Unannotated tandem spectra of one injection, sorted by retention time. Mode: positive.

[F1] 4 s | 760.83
m/z | 相対強度
303.2252 | 1
413.3621 | 1
441.3643 | 3
476.3986 | 2
478.4168 | 4
479.3594 | 2
480.3015 | 2
481.3709 | 2
504.3873 | 3
505.4450 | 3
506.4806 | 2
554.7361 | 1
574.5519 | 2
575.8417 | 5
576.6041 | 7
577.4620 | 2
619.4465 | 2
625.9667 | 1
627.7209 | 3
632.7793 | 2
635.6300 | 2
636.4041 | 1
637.6693 | 2
661.4561 | 1
676.8401 | 1
686.0129 | 2
687.0096 | 2
699.6530 | 28
700.4914 | 100
701.4401 | 41
702.3843 | 2
716.3612 | 2
717.5249 | 10
718.4938 | 2
723.7443 | 1
742.2194 | 2

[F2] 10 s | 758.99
m/z | 相対強度
552.6965 | 3
573.7473 | 3
574.5419 | 12
697.6569 | 15
698.4500 | 100
699.4194 | 7
714.3683 | 2

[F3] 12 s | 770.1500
m/z | 相対強度
586.7618 | 3
587.3738 | 5
709.5385 | 17
710.8080 | 36
711.4189 | 100
725.4684 | 3
726.5247 | 2
727.5250 | 10

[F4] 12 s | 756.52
m/z | 相対強度
551.6161 | 5
572.5673 | 9
573.6125 | 19
574.7031 | 3
695.2765 | 2
696.4617 | 34
697.4520 | 100
698.4829 | 8
713.4631 | 1

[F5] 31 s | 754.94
m/z | 相対強度
549.5994 | 3
571.5131 | 28
572.6555 | 2
694.7870 | 12
695.4260 | 100
696.3926 | 9

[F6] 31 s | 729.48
m/z | 相対強度
392.0338 | 1
472.2172 | 2
487.1145 | 1
500.3418 | 2
523.6648 | 5
524.6490 | 5
525.3735 | 4
545.4438 | 18
546.5092 | 15
547.5988 | 12
581.5200 | 1
585.4419 | 1
604.8864 | 2
610.6677 | 2
613.0492 | 1
614.5563 | 1
669.3646 | 100
670.3923 | 56
671.4124 | 58
672.5084 | 1
687.2555 | 2
712.4672 | 1

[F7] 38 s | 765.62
m/z | 相対強度
383.0363 | 4
415.2634 | 22
417.2782 | 5
437.3274 | 6
438.2910 | 3
442.5273 | 9
443.3844 | 15
458.3958 | 3
465.2340 | 5
478.6556 | 3
479.5735 | 7
480.2612 | 45
481.5601 | 9
482.3806 | 5
506.4156 | 4
507.3610 | 9
508.4217 | 35
509.2126 | 10
510.3346 | 5
558.3129 | 4
581.6276 | 5
596.2120 | 6
603.3349 | 4
619.5465 | 4
623.4938 | 8
640.8162 | 5
641.6335 | 9
651.4874 | 3
677.3517 | 7
689.4098 | 4
690.6515 | 7
705.3120 | 22
721.3625 | 100
722.4430 | 12
723.4008 | 3
746.4114 | 9

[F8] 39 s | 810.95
m/z | 相対強度
467.4476 | 2
480.8406 | 1
506.3353 | 2
526.4711 | 2
527.6989 | 2
528.5337 | 5
553.3192 | 2
605.6144 | 4
606.7574 | 1
626.4456 | 10
627.5012 | 23
628.5946 | 11
723.5170 | 1
742.4606 | 2
749.5066 | 7
750.4939 | 37
751.4929 | 100
752.4939 | 33
766.7667 | 2
767.6241 | 4
769.6356 | 1

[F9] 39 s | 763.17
m/z | 相対強度
301.3477 | 4
413.3092 | 5
414.3229 | 4
415.3230 | 13
416.2904 | 3
436.3162 | 3
437.3826 | 12
441.3859 | 43
442.3124 | 18
458.2423 | 3
463.2992 | 18
464.3832 | 5
465.2266 | 4
478.3452 | 13
479.4773 | 12
480.3973 | 39
481.4579 | 18
484.3180 | 4
485.3979 | 5
506.3420 | 70
507.3402 | 16
508.3853 | 17
509.4749 | 3
600.2467 | 5
621.5089 | 10
622.5411 | 5
638.5167 | 9
639.6088 | 4
665.2217 | 4
675.5977 | 4
703.6479 | 3
704.6310 | 3
719.4695 | 100
720.5554 | 38
721.6798 | 3
744.5607 | 4

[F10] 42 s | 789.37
m/z | 相対強度
327.3066 | 17
415.3545 | 7
428.3804 | 3
437.4504 | 5
439.3238 | 2
441.3272 | 41
443.3002 | 5
453.2684 | 3
461.2243 | 2
463.2125 | 11
480.4354 | 4
484.3717 | 6
504.4485 | 21
506.2808 | 100
507.2964 | 4
508.4205 | 7
522.4675 | 2
525.8571 | 3
532.4340 | 3
534.3793 | 10
538.3309 | 3
544.8682 | 3
598.7089 | 3
647.5916 | 8
664.3995 | 4
665.4687 | 2
675.4349 | 2
711.8330 | 3
714.1307 | 5
714.9282 | 3
728.7101 | 8
729.5833 | 12
730.9498 | 2
745.3865 | 92
746.3782 | 3
747.6176 | 3

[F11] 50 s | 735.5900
m/z | 相対強度
413.3250 | 16
415.4009 | 33
436.0784 | 13
437.2621 | 59
450.2756 | 31
451.3695 | 12
452.3424 | 39
458.3863 | 12
463.3452 | 17
478.1837 | 65
479.2260 | 67
480.3319 | 100
506.3414 | 17
524.3456 | 13
537.1963 | 14
568.2043 | 13
570.2061 | 12
571.9036 | 19
573.0426 | 12
589.0363 | 23
591.8665 | 21
637.4849 | 18
647.6073 | 14
649.6130 | 17
661.8848 | 20
665.9930 | 15
675.2271 | 15
676.5017 | 25
677.3762 | 81
689.7854 | 18
691.5079 | 52
693.5331 | 84
704.5521 | 16
706.7454 | 28
716.4161 | 11
718.3563 | 17

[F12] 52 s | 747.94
m/z | 相対強度
386.2835 | 3
427.3951 | 7
437.9133 | 4
441.3850 | 5
461.2657 | 5
463.3286 | 25
464.3604 | 7
465.2027 | 12
489.4005 | 9
490.4373 | 5
509.0175 | 7
541.8535 | 3
543.4194 | 3
555.8229 | 7
557.9962 | 7
585.0192 | 3
600.4390 | 4
601.4680 | 4
616.0995 | 4
619.8287 | 4
621.0638 | 4
622.5028 | 52
623.5292 | 41
624.3640 | 4
634.5689 | 3
638.2555 | 6
687.3613 | 15
688.4020 | 7
690.1596 | 9
700.2106 | 3
701.6425 | 7
703.4904 | 100
704.4728 | 15
705.5221 | 9
728.8646 | 5
729.6278 | 9

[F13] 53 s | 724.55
m/z | 相対強度
412.4174 | 1
415.4338 | 4
441.4388 | 4
467.4286 | 2
468.4795 | 2
541.4982 | 2
542.7000 | 1
561.3442 | 1
577.5811 | 17
578.5659 | 14
579.6407 | 3
599.5234 | 100
600.5436 | 89
601.5475 | 12
612.0420 | 1
664.4023 | 2
665.4550 | 6
666.5726 | 13
680.8423 | 3
681.4789 | 26
682.4299 | 4

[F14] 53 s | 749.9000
m/z | 相対強度
214.9576 | 6
421.4022 | 6
425.3694 | 3
427.3242 | 3
429.1006 | 4
463.4405 | 16
464.2997 | 22
465.3095 | 8
466.4907 | 23
494.2053 | 12
496.4091 | 11
510.4858 | 4
544.3684 | 4
546.0508 | 2
547.0944 | 4
557.1471 | 5
565.5382 | 6
570.6539 | 6
582.4917 | 5
588.4838 | 5
602.8187 | 5
603.6774 | 12
624.6074 | 10
625.5629 | 100
626.5763 | 20
632.1016 | 7
636.0357 | 8
648.7397 | 3
650.2756 | 5
651.4866 | 6
689.5641 | 12
690.7612 | 10
705.5836 | 31
706.5333 | 15
707.6444 | 12
732.8102 | 7

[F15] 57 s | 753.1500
m/z | 相対強度
469.2034 | 1
496.3049 | 12
497.3775 | 5
532.1670 | 1
569.4746 | 11
570.5194 | 12
589.0005 | 1
589.8601 | 1
591.0250 | 3
605.2852 | 2
606.1678 | 2
607.1893 | 2
624.0856 | 1
627.6844 | 6
628.7844 | 12
629.5342 | 35
640.0854 | 2
665.3706 | 1
668.1513 | 2
678.1714 | 1
679.1722 | 2
680.1260 | 2
684.0538 | 1
684.9755 | 1
692.8402 | 6
693.4809 | 39
694.5105 | 100
696.0120 | 2
706.9005 | 2
708.7124 | 2
709.5304 | 6
710.5502 | 4
711.4589 | 2
734.0674 | 2
734.8280 | 1
735.6720 | 3

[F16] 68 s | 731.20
m/z | 相対強度
524.5222 | 4
545.7369 | 3
546.5381 | 14
547.6340 | 3
568.0320 | 1
669.7499 | 21
670.4883 | 100
671.4204 | 26
672.2939 | 1

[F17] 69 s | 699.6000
m/z | 相対強度
415.3490 | 4
416.3101 | 4
442.4676 | 2
495.3748 | 2
515.4504 | 3
516.5204 | 2
517.4675 | 11
535.1924 | 2
537.0537 | 2
551.3566 | 3
552.4923 | 35
553.5610 | 6
554.3511 | 2
557.2983 | 1
571.0759 | 1
572.7681 | 1
574.4302 | 100
575.5250 | 22
576.5586 | 3
578.5333 | 1
586.1481 | 1
587.9348 | 2
600.5608 | 4
601.6844 | 2
615.1625 | 1
631.9551 | 2
636.6237 | 1
639.3263 | 24
640.3242 | 8
641.3818 | 58
642.1238 | 2
654.4351 | 2
655.4095 | 9
656.4979 | 4
657.5413 | 3
680.2618 | 3

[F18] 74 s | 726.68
m/z | 相対強度
415.4317 | 1
441.4091 | 1
443.3997 | 2
469.3928 | 1
521.4613 | 1
542.6152 | 5
543.5859 | 7
549.0074 | 1
563.2311 | 2
577.9884 | 2
578.9089 | 1
579.5449 | 13
599.5464 | 3
601.4773 | 100
602.5155 | 8
603.4941 | 2
605.6776 | 2
613.4714 | 2
627.5024 | 4
658.1575 | 1
666.5327 | 93
667.4811 | 27
681.2656 | 1
682.3296 | 5
683.5005 | 2
707.4198 | 3

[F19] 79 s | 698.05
m/z | 相対強度
318.9933 | 1
412.2727 | 1
413.2662 | 1
414.5006 | 2
415.3733 | 6
416.3488 | 2
441.4503 | 4
459.4492 | 1
515.5038 | 2
534.3974 | 4
535.2590 | 1
546.1633 | 1
550.4370 | 5
551.5638 | 31
552.6399 | 10
567.4363 | 1
571.6660 | 6
572.6680 | 47
573.5489 | 100
574.5137 | 35
599.4223 | 2
600.5586 | 2
614.0306 | 2
629.8240 | 1
637.4858 | 4
638.6628 | 5
639.4503 | 10
640.8830 | 1
653.4423 | 6
654.8119 | 1
655.6104 | 7
678.4602 | 1
679.4633 | 2

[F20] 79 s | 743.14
m/z | 相対強度
349.3275 | 1
438.5324 | 3
458.2127 | 1
459.1473 | 2
465.3483 | 3
488.1818 | 1
505.3171 | 2
509.9113 | 1
514.1089 | 1
537.0795 | 1
538.8411 | 2
551.2439 | 2
551.9567 | 2
559.1057 | 3
559.7957 | 4
569.0582 | 1
579.6523 | 4
580.7983 | 2
595.1169 | 3
595.9897 | 2
601.6744 | 3
611.1718 | 1
613.7233 | 1
616.3526 | 1
618.4136 | 21
619.6055 | 34
630.4735 | 2
655.1918 | 2
667.8949 | 3
668.9735 | 2
683.4006 | 100
684.5032 | 4
686.6763 | 2
696.7433 | 1
699.5598 | 4
723.7803 | 2

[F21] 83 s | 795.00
m/z | 相対強度
374.4023 | 8
399.1624 | 5
400.4407 | 3
437.4064 | 2
463.4649 | 3
465.4141 | 36
466.3975 | 14
506.4470 | 2
509.2686 | 97
510.3177 | 27
511.2211 | 7
512.2264 | 43
537.5277 | 29
538.4380 | 40
539.3155 | 7
540.3779 | 9
555.4108 | 2
626.1589 | 4
648.0997 | 4
649.5043 | 3
650.9076 | 5
670.5426 | 3
671.9501 | 3
680.2025 | 4
691.5691 | 15
692.5627 | 3
719.4493 | 2
734.6125 | 12
735.5861 | 6
736.5773 | 4
749.8312 | 32
750.5330 | 100
751.4789 | 78
752.2675 | 3
753.6952 | 8
775.7726 | 3

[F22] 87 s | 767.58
m/z | 相対強度
430.3749 | 9
437.2812 | 19
438.3333 | 26
447.1588 | 11
461.4210 | 12
463.4224 | 18
465.7169 | 17
467.4588 | 13
482.4964 | 19
484.0511 | 20
485.1685 | 92
494.3500 | 11
509.4842 | 18
510.3965 | 26
511.3707 | 38
512.2109 | 39
575.4418 | 10
590.9867 | 10
598.7095 | 13
604.5387 | 11
605.6392 | 49
621.3764 | 20
642.2960 | 27
643.3431 | 100
648.7119 | 10
665.7131 | 22
669.0206 | 8
679.2016 | 11
691.8969 | 10
704.9272 | 15
707.7051 | 58
708.6893 | 22
709.5602 | 43
722.8657 | 32
725.5222 | 51
749.0398 | 14

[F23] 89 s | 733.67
m/z | 相対強度
356.4194 | 5
415.4577 | 3
458.2295 | 5
460.2004 | 3
476.3227 | 12
477.2313 | 4
478.5395 | 12
494.3739 | 4
517.5419 | 4
522.3622 | 2
542.4894 | 6
543.3221 | 3
547.4762 | 3
569.9940 | 11
576.6846 | 3
580.8168 | 4
584.0440 | 4
587.0708 | 5
604.7828 | 3
608.6810 | 2
609.3567 | 13
610.0549 | 3
611.8875 | 4
628.3820 | 5
659.0039 | 5
665.0621 | 3
672.6567 | 17
673.4814 | 100
674.3436 | 5
686.8820 | 6
688.6656 | 3
689.2693 | 16
691.4713 | 4
700.3892 | 9
701.6633 | 5
715.5217 | 8

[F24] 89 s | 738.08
m/z | 相対強度
388.0960 | 6
415.4139 | 20
429.2459 | 6
437.3147 | 6
452.3526 | 6
453.8929 | 11
480.3107 | 20
481.3537 | 10
555.3933 | 6
569.5013 | 7
573.9594 | 11
575.3535 | 23
590.5176 | 13
591.5128 | 8
595.4960 | 7
596.9663 | 8
597.5939 | 19
606.4199 | 7
612.7597 | 22
613.4277 | 94
614.5496 | 32
626.1523 | 8
639.2408 | 10
651.4633 | 7
660.8171 | 8
676.8369 | 9
677.5620 | 20
678.4286 | 32
679.4960 | 39
680.2032 | 6
691.3763 | 6
692.3218 | 7
693.4727 | 59
694.5209 | 51
695.3966 | 100
709.1516 | 10

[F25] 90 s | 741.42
m/z | 相対強度
363.8948 | 1
401.4648 | 4
402.3275 | 1
413.3762 | 1
415.2168 | 1
428.2605 | 6
429.6867 | 5
437.0119 | 3
441.4863 | 2
454.4963 | 1
458.1354 | 2
463.3219 | 2
474.3383 | 2
485.3952 | 3
503.3384 | 4
535.5875 | 5
541.4788 | 1
557.5452 | 7
572.5410 | 2
577.0618 | 3
578.8040 | 3
592.9140 | 1
599.4718 | 14
600.1630 | 3
616.3568 | 20
617.4620 | 4
642.8095 | 1
653.1625 | 1
666.8310 | 2
681.4869 | 94
682.3679 | 5
683.2351 | 1
696.8906 | 7
697.4924 | 100
698.1227 | 1
708.5214 | 1

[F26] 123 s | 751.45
m/z | 相対強度
441.5074 | 3
443.3088 | 5
467.3470 | 6
494.3460 | 14
495.4655 | 3
496.2969 | 20
567.4196 | 13
568.6541 | 8
570.9514 | 5
582.2303 | 3
587.8458 | 5
588.8069 | 9
603.2289 | 5
604.3996 | 5
605.5479 | 15
625.5947 | 5
626.7769 | 57
627.7136 | 100
638.1694 | 5
639.3427 | 8
652.6311 | 4
663.5399 | 3
665.0736 | 4
667.0045 | 5
676.9623 | 4
678.2705 | 4
682.8547 | 4
691.3366 | 46
692.4653 | 36
703.9204 | 4
707.6050 | 50
708.5634 | 9
709.5997 | 5
732.2697 | 4
732.9333 | 6
733.7534 | 3

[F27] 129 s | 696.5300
m/z | 相対強度
413.3934 | 2
415.4128 | 9
441.4373 | 6
493.0566 | 2
514.4571 | 2
532.0157 | 1
533.1151 | 2
534.0555 | 1
542.1703 | 2
547.2687 | 1
549.5160 | 13
550.5784 | 6
551.5876 | 32
567.2322 | 2
568.0972 | 2
571.5522 | 98
572.5172 | 31
573.5039 | 100
577.1494 | 2
581.0922 | 2
583.1578 | 2
584.0226 | 2
585.0297 | 2
599.3918 | 3
612.0753 | 2
613.1451 | 2
621.0108 | 2
627.1519 | 2
628.1467 | 2
636.1771 | 2
637.3153 | 8
638.3922 | 4
653.2720 | 6
677.3120 | 2
678.3721 | 1
679.3997 | 2

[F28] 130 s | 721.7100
m/z | 相対強度
421.3871 | 6
436.3165 | 15
437.3070 | 20
438.2921 | 15
463.2624 | 17
464.2560 | 30
466.4599 | 7
480.2709 | 5
508.0570 | 5
537.3604 | 5
552.0527 | 6
573.2110 | 7
574.2276 | 14
574.9665 | 9
575.8594 | 15
594.8131 | 6
596.5565 | 35
597.6116 | 73
598.6381 | 10
605.1349 | 5
608.1582 | 8
622.5126 | 13
629.2784 | 6
629.9951 | 6
633.3249 | 10
647.0178 | 5
651.5107 | 5
652.2976 | 11
653.1174 | 6
661.2650 | 100
674.2690 | 9
677.5068 | 56
678.5943 | 11
679.5553 | 5
688.2418 | 9
702.4014 | 19

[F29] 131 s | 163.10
m/z | 相対強度
60.0151 | 96
60.9556 | 3
84.9574 | 6
102.0129 | 39
102.9646 | 100
103.8968 | 6
119.9193 | 5

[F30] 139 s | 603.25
m/z | 相対強度
260.0278 | 4
305.2836 | 12
308.2549 | 4
352.2602 | 13
358.0273 | 5
395.9668 | 4
402.1318 | 8
430.2775 | 17
431.3365 | 11
455.4025 | 4
477.1887 | 13
478.3257 | 4
482.1892 | 13
484.2309 | 10
491.3241 | 24
492.2114 | 6
498.2728 | 27
499.4914 | 9
512.3679 | 8
513.5338 | 4
528.1893 | 56
529.1962 | 12
530.2823 | 15
531.3589 | 10
534.2537 | 9
541.2546 | 36
542.0598 | 11
543.2637 | 80
556.3459 | 76
557.3791 | 8
558.3618 | 9
559.3569 | 5
574.3251 | 100
575.3413 | 23
584.3932 | 14
585.2272 | 8

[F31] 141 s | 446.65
m/z | 相対強度
147.1334 | 21
183.1169 | 14
196.9456 | 36
226.1246 | 13
249.2027 | 12
255.1306 | 30
262.9782 | 15
270.9838 | 15
277.1375 | 12
289.0519 | 45
290.0854 | 18
291.2102 | 17
304.0810 | 22
305.1473 | 83
311.2526 | 21
314.9971 | 20
321.2749 | 100
329.2178 | 10
333.9637 | 23
363.9729 | 28
371.3480 | 36
372.1658 | 36
373.0153 | 39
385.2891 | 13
386.1924 | 18
387.2162 | 55
388.0848 | 13
389.2296 | 67
395.3002 | 22
400.1386 | 38
401.3755 | 71
403.3519 | 17
417.3442 | 29
418.2164 | 88
419.2794 | 59
428.2665 | 15

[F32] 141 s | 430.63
m/z | 相対強度
180.0464 | 2
305.1885 | 8
311.3200 | 5
326.1660 | 13
327.2234 | 3
340.1616 | 4
358.2835 | 3
374.2415 | 1
402.1962 | 100
403.2180 | 19

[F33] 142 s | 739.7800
m/z | 相対強度
373.3698 | 2
387.9683 | 4
413.2383 | 5
428.3628 | 3
462.3683 | 3
478.5315 | 4
483.4965 | 2
484.4604 | 2
533.6581 | 3
535.5668 | 7
549.0699 | 2
552.0894 | 4
555.4924 | 2
557.5876 | 5
575.5197 | 3
577.0356 | 4
577.7172 | 5
593.7787 | 3
599.5738 | 30
613.6993 | 2
614.6233 | 5
615.2893 | 48
616.4371 | 9
623.3622 | 3
664.5474 | 5
666.6793 | 5
679.5326 | 8
680.6342 | 17
681.5717 | 100
687.3042 | 3
695.4980 | 9
696.8251 | 23
697.5129 | 59
711.3973 | 3
722.1041 | 8
724.4987 | 5

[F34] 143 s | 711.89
m/z | 相対強度
429.1782 | 39
478.3704 | 30
560.4840 | 30
563.3305 | 33
565.4741 | 61
580.1205 | 37
582.4091 | 29
586.3107 | 36
594.0389 | 43
620.4641 | 34
635.4673 | 31
637.5312 | 36
650.1118 | 37
651.3222 | 77
652.1098 | 49
653.1390 | 51
664.3334 | 42
665.4905 | 50
666.6039 | 77
667.4462 | 64
668.7057 | 51
669.5065 | 89
670.7102 | 31
679.3932 | 37
680.4344 | 36
682.4648 | 30
690.5083 | 41
691.3507 | 34
692.4839 | 65
693.6121 | 100
697.7882 | 41
702.2957 | 48

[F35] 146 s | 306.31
m/z | 相対強度
114.9306 | 8
118.0215 | 11
135.1138 | 8
153.0146 | 9
159.8157 | 8
164.9883 | 7
170.0609 | 12
172.9635 | 16
174.0218 | 100
175.0145 | 27
177.0628 | 12
178.8848 | 7
186.0073 | 7
186.8705 | 12
188.0355 | 8
192.0921 | 10
194.1745 | 24
195.9669 | 21
214.9969 | 17
215.9795 | 33
218.1424 | 10
234.1365 | 7
235.1302 | 10
238.1785 | 14
244.2224 | 19
245.9739 | 10
247.0533 | 21
259.1924 | 7
260.0469 | 8
262.0385 | 63
272.1335 | 16
277.1923 | 36
278.1425 | 12
280.0204 | 14
288.1059 | 100
289.1738 | 51

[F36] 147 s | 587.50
m/z | 相対強度
280.1701 | 8
305.2048 | 100
337.3323 | 10
382.3436 | 9
396.1341 | 8
403.3344 | 14
405.3330 | 13
427.3499 | 7
440.3024 | 12
441.0648 | 8
445.2108 | 8
459.0831 | 7
460.2997 | 8
462.3285 | 27
463.4153 | 46
464.3820 | 12
476.0900 | 9
514.2199 | 11
515.0546 | 9
518.4619 | 17
519.1415 | 14
520.1077 | 9
525.3451 | 27
526.5337 | 26
527.2441 | 90
528.1268 | 36
529.2023 | 96
540.5507 | 17
541.2589 | 43
542.3654 | 11
543.3029 | 12
544.1061 | 12
556.4050 | 9
568.2580 | 21
569.2444 | 12
570.0307 | 35

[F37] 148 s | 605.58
m/z | 相対強度
265.2968 | 13
356.1297 | 17
414.0984 | 32
421.4542 | 10
423.2216 | 10
430.0021 | 19
443.0696 | 9
448.2184 | 9
458.1231 | 11
459.1740 | 12
480.2846 | 16
485.8937 | 9
492.0851 | 8
493.4963 | 9
494.2021 | 12
509.2053 | 8
515.1523 | 8
520.3158 | 9
530.2285 | 11
531.2179 | 8
532.1096 | 10
534.3665 | 11
536.2601 | 11
537.5126 | 14
538.3564 | 8
545.1638 | 100
546.1034 | 43
547.1293 | 75
558.5538 | 8
559.1877 | 10
560.2834 | 31
561.2101 | 8
561.9839 | 14
586.4292 | 14
587.1963 | 48
588.0950 | 36

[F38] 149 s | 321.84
m/z | 相対強度
165.0437 | 8
173.0563 | 8
175.9986 | 45
178.9516 | 6
180.0443 | 7
181.1183 | 10
185.8991 | 34
189.9594 | 8
191.0614 | 31
191.9165 | 14
195.7937 | 6
202.9721 | 7
203.9944 | 10
208.9624 | 17
209.8881 | 28
211.9213 | 6
218.0216 | 7
231.0182 | 16
251.1753 | 9
258.7943 | 6
260.0291 | 20
260.8719 | 9
262.0468 | 17
263.1304 | 26
264.1410 | 7
265.0672 | 10
275.3458 | 12
277.8348 | 22
279.0623 | 14
289.2766 | 10
291.1716 | 10
292.2785 | 12
302.3494 | 10
303.1309 | 67
304.0103 | 100
305.0827 | 13

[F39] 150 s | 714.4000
m/z | 相対強度
431.4006 | 3
437.2824 | 3
529.3730 | 5
530.3508 | 3
531.3809 | 20
532.4423 | 3
551.2891 | 5
552.1391 | 7
566.0699 | 5
567.0473 | 6
568.1013 | 9
585.0215 | 3
585.9258 | 3
587.8275 | 9
588.5946 | 69
589.5302 | 83
590.5355 | 26
591.4733 | 6
601.0527 | 4
602.0891 | 3
615.6328 | 8
616.5529 | 5
624.0459 | 3
645.1913 | 3
653.3534 | 38
654.4894 | 33
655.4066 | 100
656.4308 | 8
667.0146 | 3
669.4056 | 7
670.4266 | 4
671.4732 | 5
694.4203 | 3
695.3854 | 6
696.3450 | 7
697.2893 | 3

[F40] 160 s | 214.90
m/z | 相対強度
120.0083 | 6
132.1273 | 3
142.1299 | 5
168.0183 | 3
170.9727 | 11
172.0817 | 5
174.0821 | 4
196.0782 | 100
197.0647 | 20

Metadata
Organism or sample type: Mus musculus
MS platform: LTQ FT
Run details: material: motor pool tissue section
Dataset: mouse embryo tissue section nanoDESI data dependent collection
